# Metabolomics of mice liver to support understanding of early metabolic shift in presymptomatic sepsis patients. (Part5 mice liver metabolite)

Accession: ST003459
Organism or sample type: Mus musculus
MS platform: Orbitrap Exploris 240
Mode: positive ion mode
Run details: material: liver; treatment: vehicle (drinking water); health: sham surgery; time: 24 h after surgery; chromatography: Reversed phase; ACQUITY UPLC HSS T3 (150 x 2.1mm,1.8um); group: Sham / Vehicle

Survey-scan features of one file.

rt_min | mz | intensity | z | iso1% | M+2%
1.36 | 159.051 | 5.3e5 | - | - | -
1.36 | 69.034 | 4.0e5 | - | - | -
1.37 | 192.979 | 3.6e5 | - | - | -
1.37 | 115.037 | 2.6e5 | - | - | -
1.37 | 290.146 | 1.8e5 | - | - | -
1.38 | 117.959 | 1.4e6 | - | - | -
1.38 | 69.137 | 8.7e5 | - | - | -
1.38 | 172.166 | 7.7e5 | - | - | -
1.38 | 111.148 | 4.5e5 | - | - | -
1.38 | 275.135 | 3.6e5 | - | - | -
1.38 | 279.191 | 3.4e5 | - | - | -
1.38 | 191.102 | 3.1e5 | - | - | -
1.38 | 288.248 | 3.1e5 | - | - | -
1.38 | 118.943 | 2.8e5 | - | - | -
1.38 | 168.044 | 2.7e5 | - | - | -
1.38 | 114.055 | 2.6e5 | - | - | -
1.40 | 102.091 | 1.3e6 | - | - | -
1.40 | 85.028 | 7.9e5 | - | - | -
1.40 | 163.110 | 7.7e5 | - | - | -
1.41 | 188.176 | 4.2e5 | - | - | -
1.41 | 248.124 | 3.6e5 | - | - | -
1.41 | 263.087 | 3.0e5 | - | - | -
1.41 | 245.077 | 2.6e5 | - | - | -
1.41 | 129.066 | 2.1e5 | - | - | -
1.42 | 235.092 | 4.0e5 | - | - | -
1.43 | 76.076 | 1.4e6 | - | - | -
1.43 | 117.959 | 1.3e6 | - | - | -
1.43 | 69.045 | 5.6e5 | - | - | -
1.43 | 138.055 | 5.5e5 | - | - | -
1.43 | 177.087 | 3.8e5 | - | - | -
1.44 | 70.065 | 1.6e6 | - | - | -
1.44 | 304.161 | 1.4e6 | 1 | 10 | -
1.44 | 381.079 | 1.1e6 | 1 | 13 | 8
1.44 | 145.050 | 4.9e5 | 1 | 6 | -
1.44 | 374.166 | 2.4e5 | - | - | -
1.44 | 230.113 | 2.4e5 | - | - | -
1.45 | 458.187 | 1.3e6 | 1 | 19 | 3
1.45 | 278.128 | 8.0e5 | - | - | -
1.45 | 222.097 | 8.0e5 | - | - | -
1.45 | 161.092 | 7.9e5 | - | - | -
1.45 | 707.222 | 4.6e5 | - | - | -
1.45 | 221.113 | 3.8e5 | - | - | -
1.45 | 586.195 | 3.4e5 | - | - | -
1.45 | 205.082 | 2.2e5 | - | - | -
1.45 | 342.139 | 2.1e5 | - | - | -
1.45 | 443.048 | 1.8e5 | - | - | -
1.46 | 337.161 | 1.5e6 | 1 | 13 | -
1.46 | 215.995 | 4.2e5 | - | - | -
1.46 | 210.089 | 2.9e5 | - | - | -
1.46 | 162.076 | 2.7e5 | - | - | -
1.47 | 73.969 | 3.3e5 | - | - | -
1.47 | 132.102 | 2.3e5 | - | - | -
1.49 | 120.066 | 3.9e5 | - | - | -
1.50 | 173.042 | 7.1e5 | - | - | -
1.50 | 260.053 | 5.5e5 | 1 | 11 | -
1.50 | 168.087 | 3.6e5 | - | - | -
1.50 | 144.066 | 3.3e5 | - | - | -
1.50 | 465.169 | 3.0e5 | - | - | -
1.50 | 150.076 | 2.3e5 | - | - | -
1.50 | 80.050 | 2.0e5 | - | - | -
1.51 | 168.066 | 9.6e5 | 1 | 9 | -
1.51 | 89.964 | 4.9e5 | - | - | -
1.53 | 345.078 | 4.0e5 | - | - | -
1.53 | 269.117 | 3.3e5 | - | - | -
1.53 | 224.113 | 1.8e5 | - | - | -
1.54 | 191.103 | 1.8e6 | - | - | -
1.54 | 100.076 | 1.7e6 | - | - | -
1.54 | 90.055 | 1.6e6 | - | - | -
1.54 | 87.044 | 1.4e6 | - | - | -
1.54 | 218.113 | 1.0e6 | - | - | -
1.54 | 134.027 | 9.5e5 | - | - | -
1.54 | 244.165 | 9.2e5 | - | - | -
1.54 | 145.105 | 8.1e5 | - | - | -
1.54 | 119.090 | 8.0e5 | 1 | 10 | -
1.54 | 317.193 | 7.9e5 | - | - | -
1.54 | 263.087 | 5.9e5 | - | - | -
1.54 | 250.086 | 5.8e5 | - | - | -
1.54 | 200.103 | 5.8e5 | - | - | -
1.54 | 162.956 | 5.5e5 | - | - | -
1.54 | 102.055 | 5.5e5 | - | - | -
1.54 | 387.144 | 5.4e5 | - | - | -
1.54 | 203.103 | 5.4e5 | - | - | -
1.54 | 157.061 | 5.1e5 | - | - | -
1.54 | 481.014 | 4.7e5 | - | - | -
1.54 | 278.128 | 4.7e5 | - | - | -
1.54 | 143.082 | 4.2e5 | - | - | -
1.54 | 97.028 | 4.1e5 | - | - | -
1.54 | 133.074 | 4.1e5 | - | - | -
1.54 | 405.198 | 3.6e5 | - | - | -
1.54 | 130.086 | 3.5e5 | - | - | -
1.54 | 333.188 | 3.3e5 | - | - | -
1.54 | 161.092 | 3.2e5 | - | - | -
1.54 | 252.144 | 3.1e5 | - | - | -
1.54 | 152.071 | 3.0e5 | - | - | -
1.54 | 187.071 | 2.9e5 | - | - | -
1.54 | 88.022 | 2.8e5 | - | - | -
1.54 | 262.103 | 2.6e5 | - | - | -
1.54 | 163.940 | 2.5e5 | - | - | -
1.54 | 298.053 | 2.5e5 | - | - | -
1.54 | 172.992 | 2.4e5 | - | - | -
